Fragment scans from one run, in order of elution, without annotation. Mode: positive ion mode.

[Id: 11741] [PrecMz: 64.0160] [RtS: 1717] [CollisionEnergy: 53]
64.0184 (100)

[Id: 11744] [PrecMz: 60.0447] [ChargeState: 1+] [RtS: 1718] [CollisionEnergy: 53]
60.0447 (25)
60.0811 (100)

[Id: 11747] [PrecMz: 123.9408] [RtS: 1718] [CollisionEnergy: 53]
59.0679 (38)
77.0913 (100)
78.9527 (29)
82.0229 (30)
82.9458 (41)
96.0439 (39)

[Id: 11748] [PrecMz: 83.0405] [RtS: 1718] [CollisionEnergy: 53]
52.1226 (69)
53.8311 (63)
60.2924 (60)
60.9693 (67)
61.1251 (61)
74.0967 (100)

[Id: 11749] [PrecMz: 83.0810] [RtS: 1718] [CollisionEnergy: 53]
54.8823 (93)
67.3254 (91)
77.9614 (100)

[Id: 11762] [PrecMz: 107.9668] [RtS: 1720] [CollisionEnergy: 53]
60.0563 (29)
62.9999 (100)
67.0419 (37)
92.0007 (37)
94.8560 (32)

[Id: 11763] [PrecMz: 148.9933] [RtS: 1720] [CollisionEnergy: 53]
50.8220 (71)
52.1460 (75)
65.5870 (96)
65.8845 (82)
107.9674 (100)
110.3508 (85)
110.7891 (83)
111.2727 (87)

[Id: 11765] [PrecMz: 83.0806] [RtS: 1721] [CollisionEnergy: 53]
50.3540 (86)
51.1137 (79)
51.6572 (100)
51.8197 (81)
78.8855 (94)
79.4948 (97)
80.9747 (92)

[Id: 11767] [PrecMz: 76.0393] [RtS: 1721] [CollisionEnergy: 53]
58.0653 (100)
69.6670 (34)
72.8617 (31)
74.3380 (31)
74.3421 (34)

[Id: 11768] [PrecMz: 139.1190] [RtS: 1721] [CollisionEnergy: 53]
69.9563 (32)
92.1103 (100)
105.0483 (30)
121.0397 (64)

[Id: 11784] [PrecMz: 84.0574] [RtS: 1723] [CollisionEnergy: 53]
53.0026 (63)
56.0498 (100)
75.0626 (34)

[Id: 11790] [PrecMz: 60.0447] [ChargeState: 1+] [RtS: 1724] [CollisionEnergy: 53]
56.9706 (100)

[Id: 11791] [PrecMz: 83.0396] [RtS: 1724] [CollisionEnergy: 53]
59.6488 (100)
80.6699 (97)

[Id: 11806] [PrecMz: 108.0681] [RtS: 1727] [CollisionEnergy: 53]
62.9998 (100)
72.0808 (98)

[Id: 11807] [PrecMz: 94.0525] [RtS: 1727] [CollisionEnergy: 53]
52.0187 (100)
75.1086 (63)
94.0527 (73)

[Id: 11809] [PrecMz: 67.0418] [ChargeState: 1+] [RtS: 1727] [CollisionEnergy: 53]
66.0341 (87)
67.0293 (100)

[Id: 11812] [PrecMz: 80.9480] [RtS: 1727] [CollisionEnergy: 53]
53.9979 (45)
54.0343 (100)

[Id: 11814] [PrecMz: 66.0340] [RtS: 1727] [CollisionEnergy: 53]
50.0363 (3)
50.1227 (3)
50.6994 (3)
58.1600 (3)
59.4820 (3)
60.7344 (3)
66.0341 (100)

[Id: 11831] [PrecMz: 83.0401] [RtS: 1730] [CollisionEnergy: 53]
50.7959 (100)
53.8087 (89)
56.0852 (91)
58.2753 (93)

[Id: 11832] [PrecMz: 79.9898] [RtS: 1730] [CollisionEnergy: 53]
51.4173 (89)
53.8389 (89)
56.5410 (72)
59.0812 (70)
60.0813 (85)
61.4342 (100)

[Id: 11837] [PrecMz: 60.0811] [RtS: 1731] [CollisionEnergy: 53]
60.0447 (28)
60.0811 (100)

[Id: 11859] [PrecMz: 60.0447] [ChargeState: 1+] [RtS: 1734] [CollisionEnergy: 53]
52.0001 (100)
54.2547 (88)

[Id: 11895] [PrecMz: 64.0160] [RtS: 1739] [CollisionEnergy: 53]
58.9613 (100)

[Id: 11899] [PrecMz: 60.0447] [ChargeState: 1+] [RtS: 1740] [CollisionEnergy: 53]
60.0448 (26)
60.0811 (100)

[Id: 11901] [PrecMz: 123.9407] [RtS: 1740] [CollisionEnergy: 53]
53.8982 (18)
58.9080 (23)
59.0680 (23)
61.9043 (23)
77.0913 (100)

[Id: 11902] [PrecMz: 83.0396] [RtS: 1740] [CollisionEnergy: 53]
54.0947 (88)
54.1971 (97)
56.7484 (94)
58.8065 (83)
61.9512 (99)
69.9498 (100)

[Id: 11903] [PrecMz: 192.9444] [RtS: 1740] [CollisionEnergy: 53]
71.4374 (53)
86.9445 (60)
92.0023 (100)
93.7458 (63)
100.5784 (57)
152.0650 (91)

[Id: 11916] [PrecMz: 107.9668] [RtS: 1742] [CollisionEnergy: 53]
53.9460 (33)
62.9998 (100)

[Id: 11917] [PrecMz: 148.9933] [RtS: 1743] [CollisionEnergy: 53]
69.4808 (72)
72.9882 (86)
82.6606 (91)
89.5842 (91)
94.1988 (78)
107.9665 (100)

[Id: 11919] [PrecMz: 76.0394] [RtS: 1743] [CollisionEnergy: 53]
50.2222 (25)
56.5507 (25)
58.0654 (100)
63.3777 (37)

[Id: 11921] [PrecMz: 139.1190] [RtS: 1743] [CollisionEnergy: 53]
92.1104 (100)
114.9490 (20)
121.0398 (64)

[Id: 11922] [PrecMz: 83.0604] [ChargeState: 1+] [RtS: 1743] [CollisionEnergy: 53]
65.0688 (100)

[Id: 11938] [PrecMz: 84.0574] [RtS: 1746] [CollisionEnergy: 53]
53.0026 (100)
56.0498 (88)
73.0499 (33)

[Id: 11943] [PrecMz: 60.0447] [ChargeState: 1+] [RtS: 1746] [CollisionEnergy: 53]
59.9198 (76)
60.3228 (100)

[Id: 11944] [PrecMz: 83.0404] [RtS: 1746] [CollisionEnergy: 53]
58.9885 (90)
77.0948 (100)
79.0516 (88)

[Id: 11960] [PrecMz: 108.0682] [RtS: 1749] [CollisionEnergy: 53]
62.9998 (100)
81.0610 (53)

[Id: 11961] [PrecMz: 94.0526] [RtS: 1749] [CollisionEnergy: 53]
53.0265 (69)
85.1904 (64)
94.0526 (100)

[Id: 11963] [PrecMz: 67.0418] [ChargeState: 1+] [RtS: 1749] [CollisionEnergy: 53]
58.9261 (100)

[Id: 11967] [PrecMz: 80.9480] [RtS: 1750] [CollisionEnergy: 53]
53.9979 (50)
54.0343 (100)

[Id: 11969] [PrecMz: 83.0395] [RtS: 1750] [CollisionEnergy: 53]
57.1132 (87)
65.2808 (91)
70.7408 (100)

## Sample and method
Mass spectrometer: Thermo Q Exactive Orbitrap
Study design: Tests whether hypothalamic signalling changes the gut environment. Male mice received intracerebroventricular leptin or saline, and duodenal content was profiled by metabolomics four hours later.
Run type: blank
Study: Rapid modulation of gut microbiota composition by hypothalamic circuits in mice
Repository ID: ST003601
